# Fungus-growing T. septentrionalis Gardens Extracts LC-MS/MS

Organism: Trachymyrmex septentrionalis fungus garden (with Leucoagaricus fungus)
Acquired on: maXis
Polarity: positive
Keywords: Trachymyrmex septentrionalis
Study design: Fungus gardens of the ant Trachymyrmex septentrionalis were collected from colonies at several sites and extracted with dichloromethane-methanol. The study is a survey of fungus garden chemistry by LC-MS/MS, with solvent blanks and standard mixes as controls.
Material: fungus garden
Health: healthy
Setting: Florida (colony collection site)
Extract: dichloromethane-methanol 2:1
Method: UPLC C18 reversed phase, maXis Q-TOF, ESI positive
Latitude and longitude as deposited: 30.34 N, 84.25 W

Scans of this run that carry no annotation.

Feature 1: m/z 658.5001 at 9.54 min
strong (>30%): 658.501 656.486
medium (5-30%): 546.375 544.359 547.383
weak (<5%): 432.238 545.359 433.234 434.249 322.125 435.245 416.231 172.069 227.090 95.048 482.392 500.380 656.351 548.392 207.091 295.185 578.442

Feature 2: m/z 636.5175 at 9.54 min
strong (>30%): 264.122 192.139 220.097 190.124
medium (5-30%): 236.130 218.119 163.112 262.103 150.091 265.125 263.113 221.104 165.126 219.126 191.129 193.142 164.116 121.064 282.131 181.120 237.130 246.113

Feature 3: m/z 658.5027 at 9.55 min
strong (>30%): 658.502
medium (5-30%): 546.376 547.380 434.254 656.483
weak (<5%): 544.362 548.392 435.243 546.310 225.076 265.130 322.129 417.248 545.379 433.237 546.533 304.112 360.256 382.319 141.126 300.291 370.237

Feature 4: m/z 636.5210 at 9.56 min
strong (>30%): 264.122 192.137
medium (5-30%): 190.125 236.128 218.117 265.127 262.104 150.092 163.111 220.098 282.133 220.132 107.046
weak (<5%): 266.130 121.101 191.125 208.135 191.112 219.122 193.145 238.143 284.310

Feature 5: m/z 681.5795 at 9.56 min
strong (>30%): 264.127 282.280 262.110 264.272 648.634
medium (5-30%): 218.115 666.646 678.518 300.288 252.274 99.103 107.050 238.185 151.090 220.153 190.129 220.105 280.253 381.289 511.182 649.270 236.131

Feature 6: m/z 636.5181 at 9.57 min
strong (>30%): 264.124 192.139
medium (5-30%): 190.124 236.133 218.119 163.111 265.128 193.140 150.096 282.137 191.112 181.122
weak (<5%): 238.142 246.110 266.135 220.097 107.048 136.068 220.135 137.135 219.116

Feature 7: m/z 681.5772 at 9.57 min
strong (>30%): 264.122 282.286 300.288
medium (5-30%): 192.136 282.132 265.119 330.160 666.638 207.175 283.284 264.271 152.060 237.113 462.342 341.289 192.184 265.253 243.201 324.286 246.110 177.127 173.081

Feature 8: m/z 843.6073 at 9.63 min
strong (>30%): 843.605 783.589
medium (5-30%): 784.582 217.104 312.114 761.652 762.620 306.158 397.055 732.469 784.653 301.148 162.107 337.233 232.216 560.317 323.167 255.168 279.150 341.184 599.508 211.136

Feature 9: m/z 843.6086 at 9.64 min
strong (>30%): 843.607
medium (5-30%): 784.575 783.584 762.622 217.104 211.164 201.128 169.154 628.314 249.218 840.662 417.282
weak (<5%): 374.172 286.191 311.117 163.110 346.174 202.138 721.950 785.585 365.172 319.189

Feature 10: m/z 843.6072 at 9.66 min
strong (>30%): 843.609 783.591
medium (5-30%): 311.107 731.487 784.593 207.136 761.600 193.134 364.165 229.118 239.157 243.174 538.364 323.162 494.100 598.492 521.361 788.614 839.570 262.213 266.121 720.515

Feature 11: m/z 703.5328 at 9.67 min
strong (>30%): 177.088 337.235 265.178
medium (5-30%): 193.119 425.320 497.382 249.143 194.124 266.184 165.092 355.072 594.398 177.122 353.265 281.209 409.299 701.576 426.327 438.284 550.403 338.242 265.127

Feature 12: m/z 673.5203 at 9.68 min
strong (>30%): 177.089 337.233
medium (5-30%): 265.177 193.118 178.091 425.327 497.375 338.235 498.390
weak (<5%): 353.265 266.177 409.290 249.159 179.103

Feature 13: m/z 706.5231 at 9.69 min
strong (>30%): 177.087 706.532 337.232 594.407 265.176 266.182
medium (5-30%): 193.117 234.146 281.202 595.405 392.297 408.194 449.373 119.085 261.124 290.135 154.044 207.132 136.122 272.165 362.203 213.118

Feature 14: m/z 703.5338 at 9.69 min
strong (>30%): 177.090 337.232 265.178 178.092
medium (5-30%): 193.120 594.399 362.190 492.324 497.368 425.323 135.125 148.107 179.102 303.229 361.308 438.287 220.141 103.076 622.012 551.407 422.130 163.095

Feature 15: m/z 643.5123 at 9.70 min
strong (>30%): 177.089 193.118 337.232
medium (5-30%): 497.384 178.090 338.240 498.375 353.268
weak (<5%): 265.172 194.118 249.145 499.393 640.414 235.166 337.193 96.058 282.222 179.108 291.132 179.078

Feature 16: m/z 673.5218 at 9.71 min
strong (>30%): 177.087 337.229 193.118
medium (5-30%): 265.177 178.091 497.385 670.500 425.319
weak (<5%): 426.327 559.376 338.240 409.293 430.902 222.149 370.275 266.185 556.429 338.178 534.327 267.189 281.209 353.265

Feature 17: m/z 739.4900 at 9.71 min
strong (>30%): 739.492
medium (5-30%): 737.497 575.438 623.384 291.119 235.126 173.164 95.091 631.392 205.047 221.089 600.046 313.087 679.443
weak (<5%): 184.133 309.090 134.979 185.076 701.416 449.231 453.415 289.243

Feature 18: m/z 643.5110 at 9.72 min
strong (>30%): 177.089 193.121 337.235
medium (5-30%): 497.381 265.179 338.237 178.091 194.122
weak (<5%): 498.386 409.296 499.390 179.101 191.104 177.055 209.149 337.326 235.178 539.277

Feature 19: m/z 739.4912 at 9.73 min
strong (>30%): 739.485
medium (5-30%): 599.500 737.479 623.388 265.154 99.079 701.449 395.205 321.283 297.141 736.478 396.238 457.270 222.123 308.151 453.392 522.424 138.089 194.197 357.070 248.060 266.205

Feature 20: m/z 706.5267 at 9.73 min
strong (>30%): 706.522 594.412
medium (5-30%): 594.379 438.276 306.135 436.275 382.213 316.192 548.390 437.346 363.202 595.401 354.179 390.119 494.340 576.377 252.117 266.186 635.567 329.240 145.100 374.268

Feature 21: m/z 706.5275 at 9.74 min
strong (>30%): 706.523
medium (5-30%): 594.402 405.278 234.150 290.125 295.056 185.097 259.208 168.083 300.188 538.334 344.217 363.266 596.393 242.115 535.362 324.127 539.311 316.113 135.112 688.889 392.268

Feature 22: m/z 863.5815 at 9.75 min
strong (>30%): 863.588
medium (5-30%): 237.114 311.115 860.595 762.600 650.463 121.095 507.362 293.095 312.071 363.192 861.592 605.244 368.122 275.070 290.076 719.449 728.477 801.538 803.562 859.159 749.445

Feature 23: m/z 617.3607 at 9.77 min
strong (>30%): 219.176 540.005
medium (5-30%): 477.996 351.111 221.185 558.018 220.169 245.108 317.098 333.125 568.308 562.283 335.115 475.196 309.947 286.151 177.170 311.103 121.062 495.215 337.116 413.984

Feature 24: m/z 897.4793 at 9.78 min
strong (>30%): 563.229 619.291 564.229 675.357 676.367
medium (5-30%): 163.110 267.118 620.284 711.297 471.240 149.063 767.355 823.431 415.167 219.177 712.287 321.349 107.048 219.106 147.056 565.242 731.405

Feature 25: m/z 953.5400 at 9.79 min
strong (>30%): 563.235 619.296 675.341
medium (5-30%): 564.230 415.178 676.352 732.444 733.427 205.129 163.115 471.231 729.280 620.291 731.394 509.289 565.243 245.158 730.295 767.381 842.419 268.105 117.092

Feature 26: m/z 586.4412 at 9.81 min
strong (>30%): 474.312 418.249 530.371
medium (5-30%): 558.002 475.322 419.251 531.389 476.319 586.438 558.183 533.384 560.024 306.130 413.976 474.206 330.928 378.961 393.978 240.116 343.222 324.204
weak (<5%): 455.989

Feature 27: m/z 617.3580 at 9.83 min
strong (>30%): 219.173 351.124
medium (5-30%): 540.002 220.174 203.144 333.117 352.126 331.957 540.051 617.366 289.132 393.984 305.075 334.104 331.100 186.963 317.082 315.088 292.109 337.125 579.210 149.055

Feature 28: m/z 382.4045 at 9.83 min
strong (>30%): 382.402
medium (5-30%): 298.211 170.192 141.092 147.113 318.689 148.075
weak (<5%): 358.194

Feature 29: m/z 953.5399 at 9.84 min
strong (>30%): 563.227 619.293 620.275
medium (5-30%): 675.341 733.411 163.113 677.364 564.220 729.297 415.180 107.045 676.361 732.429 621.303 731.425 205.121 217.103 349.132 601.512 951.550 187.073 379.280

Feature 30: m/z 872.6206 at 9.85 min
strong (>30%): 872.628
medium (5-30%): 593.277 870.607 533.260 592.266 362.163 601.446 277.165 305.111 701.474 347.217 374.222 534.258 362.263 335.223 638.469
weak (<5%): 866.345 597.267 597.226 813.604 814.606 360.188

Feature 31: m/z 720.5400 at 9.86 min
strong (>30%): 720.543
medium (5-30%): 608.407 564.429 609.421 121.105 437.265 496.295 609.377 366.158 189.024 452.310 278.136 392.282 317.207 375.241 577.205 265.255 379.150 536.207 633.421 393.274 159.146

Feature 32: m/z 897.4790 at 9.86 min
strong (>30%): 563.231 619.293 675.357 620.287 362.158 415.184 219.173
medium (5-30%): 149.060 539.239 316.152 107.050 564.252 471.219 731.414 298.138 711.279 814.562 591.260 323.186 160.075 334.166 729.309

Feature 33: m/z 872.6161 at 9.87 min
strong (>30%): 872.620
medium (5-30%): 593.276 592.262 594.275 870.599 533.257 812.614 813.601 760.496 362.162 595.279
weak (<5%): 317.153 378.168 380.175 810.580 296.170 363.167 361.211 589.385 838.537 700.510 334.156

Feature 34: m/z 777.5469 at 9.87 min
strong (>30%): 777.547 775.523 267.086
medium (5-30%): 221.083 717.545 249.069 665.516 666.420 268.091 665.425 285.091 194.077 716.525 193.086 265.068 266.071 269.098 298.094 286.093 323.213 720.643 554.305

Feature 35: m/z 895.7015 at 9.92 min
strong (>30%): 539.244 362.163 540.251 895.701 317.155
medium (5-30%): 380.175 335.158 563.230 577.518 541.253 135.115 615.259 662.429 564.216 270.164 893.573 160.060 675.352 676.374 95.052 538.226 471.259

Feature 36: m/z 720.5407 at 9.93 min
strong (>30%): 720.542 608.417
medium (5-30%): 496.290 436.270 609.420 497.296 278.139 548.391 260.126 324.145 390.283 306.149 340.170
weak (<5%): 437.269 498.296 262.138 566.410 549.410 452.301 109.105 453.311 392.284

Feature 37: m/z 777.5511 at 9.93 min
strong (>30%): 777.541 512.361 219.174 511.351 267.085 775.594 775.541 774.597
medium (5-30%): 555.418 249.076 341.174 291.176 416.053 663.370 173.132 455.277 553.388 268.089 221.062 686.241 491.280 717.513

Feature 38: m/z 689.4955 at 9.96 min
strong (>30%): 689.494 577.369
medium (5-30%): 578.370 465.240
weak (<5%): 579.388 131.087 354.121 296.120 290.133 208.108 225.157 507.361 466.253 496.376 686.680 467.216 269.190 191.133 274.167 353.121 629.372 234.969

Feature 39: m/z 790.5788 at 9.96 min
strong (>30%): 790.582
medium (5-30%): 786.590 788.593 678.443 787.600 679.460 548.395 619.427 674.459
weak (<5%): 219.206 323.170 207.166 787.053 191.171 285.180 436.295 519.303 732.647 333.201 618.428 731.534 225.050

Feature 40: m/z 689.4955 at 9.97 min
strong (>30%): 689.494
medium (5-30%): 577.372 578.371 465.249
weak (<5%): 579.381 447.240 277.019 197.087 404.275 687.601 176.034 687.470 145.104 306.182 686.594 241.083 547.082 279.202 648.434 687.685 195.053 193.053

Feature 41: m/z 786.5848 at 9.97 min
strong (>30%): 786.590
medium (5-30%): 784.563 674.449 675.471
weak (<5%): 730.515 673.470 563.221 784.213 203.179 618.460 672.461 491.140 752.005 376.251 566.331 564.226 189.004 352.278 563.328 184.069 279.160 308.192

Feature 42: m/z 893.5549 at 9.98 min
strong (>30%): 539.242
medium (5-30%): 540.245 893.551 615.256 541.252 616.260 362.154
weak (<5%): 889.581 563.225 539.333 239.129 341.011 221.078 619.283 153.076 255.206 318.157 583.238 149.046 410.187 577.510 246.112

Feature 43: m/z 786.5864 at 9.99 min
strong (>30%): 786.588
medium (5-30%): 784.565 674.454 675.463
weak (<5%): 562.332 184.068 436.289 279.086 784.136 701.872 318.791 229.101 330.173 784.494 237.042 253.103 554.404 783.628 421.255 564.220 441.215 357.193

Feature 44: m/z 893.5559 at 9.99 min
strong (>30%): 539.241 540.248
medium (5-30%): 615.255 893.558 541.257
weak (<5%): 617.265 570.275 362.160 616.253 583.230 614.244 890.610 300.057 538.236 344.149 378.144 539.318 717.465 610.236 418.055 616.312

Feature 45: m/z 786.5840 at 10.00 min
strong (>30%): 786.582
medium (5-30%): 784.564 674.461 562.333
weak (<5%): 672.449 675.459 348.175 673.456 434.340 319.168 314.244 772.581 784.416 394.176 615.267 244.135 638.371 169.085 502.974 207.099 339.284 434.208

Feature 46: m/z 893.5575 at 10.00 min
strong (>30%): 539.240 540.242
medium (5-30%): 615.255 893.551 541.248 583.232 616.261
weak (<5%): 539.329 614.258 563.224 617.260 319.216 362.158 571.283

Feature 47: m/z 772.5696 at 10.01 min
strong (>30%): 772.573 391.281 335.213
medium (5-30%): 336.223 207.137 279.150 392.282 222.167 424.263 519.335 520.369 661.437 695.000 331.166 354.182 429.244 139.111 207.031 254.144 131.030 229.056 337.155

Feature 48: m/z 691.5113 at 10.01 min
strong (>30%): 691.508
medium (5-30%): 689.491 579.387 577.372
weak (<5%): 580.383 449.252 467.261 578.377 465.247 581.400 468.263 421.256 466.243 559.498 308.154 607.938 189.162 403.234 221.121 265.241 209.115 468.236

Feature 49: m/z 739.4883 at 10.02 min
strong (>30%): 739.489
weak (<5%): 215.107 291.182 542.300 340.181 737.465 679.476 365.272 318.246 255.212 395.330 539.363 737.313 125.130 179.003 680.556 265.235 391.264 279.134 654.536 382.276 705.209

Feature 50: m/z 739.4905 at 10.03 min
strong (>30%): 739.492
weak (<5%): 602.550 107.089 737.489 133.109 391.233 521.392 150.098 363.264 296.188 270.149 619.460 519.622 388.203 217.123 524.400 119.116 121.100 206.145 255.207 294.241 691.455

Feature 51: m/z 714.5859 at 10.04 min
strong (>30%): 241.070 221.045
medium (5-30%): 197.085 223.059 195.064 295.117 315.141 299.056 187.065 519.356 502.371 257.068 274.072 712.471 169.035 223.155 179.036 169.094 197.043 222.044 410.117 247.181

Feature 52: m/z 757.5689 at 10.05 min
strong (>30%): 757.571
medium (5-30%): 645.440 515.385 691.500 646.453
weak (<5%): 432.251 516.395 431.243 433.230 364.184 388.267 180.112 431.205 515.497 516.326 544.364 754.470 182.182 175.076 402.259 485.368 194.000

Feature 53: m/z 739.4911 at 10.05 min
strong (>30%): 739.487
medium (5-30%): 409.266 736.583 394.268 195.138 392.226 219.030 242.131 245.966 161.030 165.052 391.248 200.098 255.067 173.156 655.446 677.036 736.408 393.261 736.453 213.115 412.314

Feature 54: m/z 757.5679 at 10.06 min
strong (>30%): 757.572
medium (5-30%): 645.456 431.250 755.569 125.099 696.289 515.384 691.523 162.991
weak (<5%): 646.454 416.216 455.250 501.197 653.428 398.391 754.083 661.481 533.259 561.397 568.365 531.326 533.316

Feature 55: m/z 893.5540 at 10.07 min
strong (>30%): 539.239 540.244
medium (5-30%): 893.559 615.256 541.243 616.260
weak (<5%): 583.227 614.241

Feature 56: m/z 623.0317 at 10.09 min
strong (>30%): 623.034 540.009 477.987
medium (5-30%): 558.020 455.986 413.982 393.969 475.994 415.971 541.005 457.980 331.953 351.959 289.942 494.005
weak (<5%): 621.432 477.000 352.957 292.922 414.968 353.951 208.964

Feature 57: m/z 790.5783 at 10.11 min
strong (>30%): 790.579
medium (5-30%): 787.594 786.591 788.579 678.442 678.473 787.052 575.502 731.535
weak (<5%): 156.109 177.161 678.528 105.068 680.463 239.137 609.996 788.068 279.085 389.085 511.349 722.381 732.640

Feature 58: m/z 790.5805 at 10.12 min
strong (>30%): 790.581
medium (5-30%): 678.455 787.582 787.057 548.383 679.450 788.590 549.410 149.107 203.104
weak (<5%): 674.452 263.090 352.225 549.273 786.584 189.030 525.229 279.088 281.110 505.266 235.102 506.331

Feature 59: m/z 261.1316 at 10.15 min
strong (>30%): 261.131
medium (5-30%): 132.082 190.133 185.136 115.962 124.086 176.087 230.862 159.092
weak (<5%): 202.867

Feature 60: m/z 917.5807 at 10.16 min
strong (>30%): 551.268 552.276 917.582 639.286
medium (5-30%): 579.256 831.596 565.230 179.177 641.284 607.282 788.577 553.292 830.951 915.715 601.496 638.268 335.163 551.544 594.212 625.276 588.344 151.145

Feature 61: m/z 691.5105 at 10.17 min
strong (>30%): 689.485 691.505
medium (5-30%): 283.139 232.984 379.941 579.392 436.316 177.127 447.241 465.257 634.459 689.677 189.162 548.451 580.390 603.345 653.453 107.083 393.305 577.384 500.972 415.153

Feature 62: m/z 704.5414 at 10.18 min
strong (>30%): 322.162 434.284 245.118 190.122 350.161 304.151 286.139
medium (5-30%): 351.163 593.399 462.281 176.105 546.409 592.403 639.490 547.405 226.118 332.152 280.158 188.110 280.207 575.425 409.318

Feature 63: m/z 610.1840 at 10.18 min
strong (>30%): 355.070 221.085 266.999 281.052 239.100 285.013
medium (5-30%): 299.069 356.072 240.097 415.041 167.057 344.969 357.070 400.985 223.087 489.062 401.987 300.066 149.043 225.082 241.098 402.993
